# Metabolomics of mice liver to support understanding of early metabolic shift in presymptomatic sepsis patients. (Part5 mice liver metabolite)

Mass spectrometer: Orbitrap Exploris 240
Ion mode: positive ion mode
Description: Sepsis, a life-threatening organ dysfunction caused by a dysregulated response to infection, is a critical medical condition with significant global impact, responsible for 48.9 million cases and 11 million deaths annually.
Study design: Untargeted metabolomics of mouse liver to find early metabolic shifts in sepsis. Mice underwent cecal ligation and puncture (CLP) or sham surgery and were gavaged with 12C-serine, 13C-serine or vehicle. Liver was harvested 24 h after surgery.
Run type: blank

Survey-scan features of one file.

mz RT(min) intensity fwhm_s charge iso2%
387.193 8.18 3.0e5 3 - -
113.096 8.18 1.2e5 36 - -
70.065 8.18 7.5e4 5 - -
252.172 8.20 2.8e5 3 - -
85.065 8.20 1.3e5 63 - -
98.079 8.20 7.7e4 5 - -
223.075 8.21 3.4e5 3 - -
451.353 8.21 2.9e5 3 - -
356.186 8.21 2.5e5 5 - -
363.100 8.21 2.1e5 5 - -
219.138 8.21 1.3e5 12 - -
341.305 8.21 1.1e5 15 - -
565.567 8.21 8.2e4 3 - -
344.243 8.22 2.8e5 3 - -
327.217 8.22 2.2e5 3 - -
358.223 8.22 1.9e5 3 - -
116.071 8.22 1.2e5 52 - -
291.253 8.22 1.1e5 7 - -
253.216 8.22 8.4e4 9 - -
200.128 8.22 7.6e4 4 - -
246.863 8.22 7.3e4 5 - -
230.248 8.23 4.1e5 4 - -
129.127 8.23 3.1e5 3 - -
237.080 8.23 1.9e5 5 - -
368.425 8.23 1.1e5 14 - -
248.900 8.23 9.1e4 47 - -
186.185 8.23 8.2e4 4 - -
689.427 8.24 4.3e5 3 - -
217.162 8.24 2.0e5 8 - -
206.089 8.24 8.9e4 11 - -
285.206 8.24 8.6e4 6 - -
624.391 8.25 4.2e5 3 - -
342.170 8.25 2.9e5 3 - -
385.136 8.25 2.7e5 70 - -
99.008 8.27 3.2e5 3 - -
343.209 8.27 2.5e5 3 - -
832.505 8.28 4.2e5 3 - -
299.079 8.28 4.1e5 3 - -
432.886 8.28 3.7e5 3 - -
452.870 8.28 3.0e5 3 - -
876.531 8.28 2.8e5 3 - -
454.867 8.28 2.1e5 3 - -
225.043 8.28 1.6e5 3 - -
548.504 8.28 9.6e4 17 - -
197.117 8.28 9.3e4 8 - -
125.032 8.28 8.5e4 23 - -
290.209 8.29 2.6e5 5 - -
217.068 8.29 1.2e5 51 - -
294.920 8.29 9.4e4 7 - -
146.081 8.29 9.1e4 14 - -
656.401 8.30 3.9e5 4 - -
225.185 8.30 1.5e5 43 - -
733.955 8.30 1.1e5 6 - -
488.158 8.31 1.2e5 8 - -
378.813 8.31 1.1e5 43 - -
175.090 8.31 8.1e4 3 - -
144.066 8.31 7.4e4 3 - -
185.154 8.32 4.1e5 4 - -
337.271 8.32 3.9e5 10 - -
167.143 8.32 3.7e5 4 - -
711.440 8.32 2.7e5 4 2 -
279.195 8.32 2.6e5 3 - -
267.157 8.32 2.3e5 4 - -
315.289 8.32 1.3e5 9 - -
205.159 8.32 9.8e4 3 - -
137.096 8.32 9.3e4 8 - -
149.132 8.33 1.7e5 6 - -
299.014 8.33 1.1e5 28 - -
280.162 8.33 9.7e4 45 - -
99.044 8.33 8.8e4 29 - -
135.117 8.34 3.9e5 4 - -
153.127 8.34 2.8e5 8 - -
725.521 8.34 2.0e5 14 - -
88.112 8.34 1.3e5 56 - -
288.922 8.34 1.3e5 46 - -
265.156 8.34 1.2e5 3 - -
123.055 8.34 9.0e4 12 - -
964.586 8.35 3.3e5 3 1 -
698.264 8.35 2.7e5 60 - -
315.157 8.35 2.7e5 3 - -
237.185 8.35 2.3e5 9 - -
460.781 8.35 1.9e5 15 - -
332.860 8.35 9.2e4 16 - -
72.044 8.35 8.5e4 30 - -
257.248 8.35 7.8e4 7 - -
272.258 8.36 3.1e5 4 - -
307.248 8.36 2.4e5 5 - -
277.180 8.36 2.4e5 5 - -
438.769 8.36 2.0e5 4 - -
102.128 8.36 1.3e5 59 - -
399.236 8.36 1.1e5 45 - -
313.237 8.36 1.1e5 7 - -
230.183 8.36 9.5e4 12 - -
114.066 8.36 8.5e4 26 - -
364.834 8.36 7.6e4 27 - -
269.173 8.37 2.9e5 3 - -
392.243 8.37 2.9e5 3 - -
416.756 8.37 2.5e5 3 - -
288.253 8.37 2.4e5 5 - -
157.086 8.37 2.1e5 3 - -
198.185 8.37 1.9e5 5 - -
394.743 8.37 1.7e5 3 - -
654.259 8.37 1.2e5 28 - -
413.267 8.37 1.2e5 51 - -
190.077 8.37 1.1e5 37 - -
726.023 8.37 1.0e5 10 - -
127.112 8.37 9.9e4 11 - -
125.096 8.37 9.8e4 37 - -
436.269 8.39 4.0e5 3 - -
295.226 8.39 1.1e5 42 - -
281.174 8.39 8.7e4 8 - -
283.175 8.40 1.4e5 82 - -
488.158 8.40 8.5e4 10 - -
367.257 8.41 4.1e5 3 - -
699.265 8.41 8.7e4 44 - -
415.212 8.41 8.4e4 6 - -
281.117 8.42 1.4e5 3 - -
211.206 8.42 1.1e5 13 - -
135.080 8.42 1.0e5 7 - -
84.044 8.42 7.0e4 15 - -
256.191 8.43 3.9e5 3 - -
330.227 8.43 3.4e5 3 - -
353.266 8.43 3.2e5 70 - -
86.060 8.43 2.6e5 4 - -
296.222 8.43 2.1e5 3 - -
87.083 8.43 2.0e5 15 - -
216.196 8.43 1.5e5 3 - -
104.071 8.43 1.1e5 3 - -
359.291 8.43 1.1e5 3 - -
293.209 8.43 7.3e4 3 - -
297.279 8.43 6.7e4 6 - -
424.363 8.43 6.6e4 18 - -
246.863 8.43 6.3e4 6 - -
368.301 8.44 3.9e5 3 - -
165.091 8.44 2.5e5 5 - -
315.157 8.44 2.0e5 3 - -
226.141 8.44 1.5e5 59 - -
121.065 8.44 1.2e5 3 - -
385.638 8.44 9.2e4 26 - -
297.083 8.44 6.4e4 3 - -
175.148 8.44 6.3e4 7 - -
150.112 8.44 6.3e4 6 - -
282.204 8.44 6.1e4 7 - -
265.180 8.45 2.4e5 5 - -
703.508 8.45 1.9e5 7 - -
173.117 8.45 1.3e5 78 - -
298.877 8.45 1.2e5 55 - -
289.180 8.45 9.8e4 6 - -
221.190 8.45 8.1e4 5 - -
70.065 8.45 7.7e4 3 - -
175.090 8.45 7.7e4 6 - -
103.050 8.45 6.6e4 6 - -
289.194 8.46 2.8e5 2 - -
234.162 8.46 1.5e5 3 - -
458.342 8.46 1.3e5 3 - -
165.055 8.47 3.7e5 3 - -
197.081 8.47 2.6e5 3 - -
307.248 8.47 2.4e5 3 - -
347.162 8.47 1.5e5 3 - -
200.173 8.47 1.2e5 26 - -
235.133 8.47 1.1e5 3 - -
163.148 8.47 9.7e4 3 - -
251.164 8.47 7.0e4 6 - -
300.290 8.47 6.8e4 7 - -
285.206 8.47 6.7e4 10 - -
440.870 8.47 6.2e4 9 - -
253.143 8.48 3.3e5 4 - -
683.294 8.48 1.8e5 59 - -
89.085 8.48 7.3e4 8 - -
265.216 8.48 6.6e4 11 - -
240.232 8.50 3.6e5 3 - -
293.175 8.50 1.5e5 5 - -
189.978 8.50 9.1e4 22 - -
521.327 8.50 8.4e4 5 - -
239.127 8.50 6.5e4 3 - -
199.133 8.50 6.3e4 5 - -
186.185 8.51 2.6e5 4 - -
279.195 8.51 1.3e5 4 - -
499.314 8.51 8.1e4 9 - -
281.912 8.51 7.5e4 20 - -
294.206 8.52 3.8e5 3 - -
315.136 8.52 3.3e5 3 - -
175.112 8.52 1.4e5 3 - -
444.808 8.52 1.0e5 44 - -
331.889 8.52 8.0e4 7 - -
431.777 8.52 6.6e4 5 - -
320.243 8.53 3.7e5 7 - -
313.237 8.53 1.4e5 6 - -
533.395 8.53 1.1e5 3 - -
303.217 8.53 1.0e5 3 - -
103.075 8.53 1.0e5 12 - -
215.164 8.53 9.8e4 7 - -
565.354 8.53 9.3e4 11 - -
335.220 8.53 9.3e4 5 - -
308.222 8.53 9.2e4 3 - -
163.075 8.53 8.7e4 3 - -
297.082 8.53 6.3e4 7 - -
283.226 8.53 6.2e4 8 - -
230.211 8.54 4.2e5 4 - -
367.246 8.54 1.8e5 4 - -
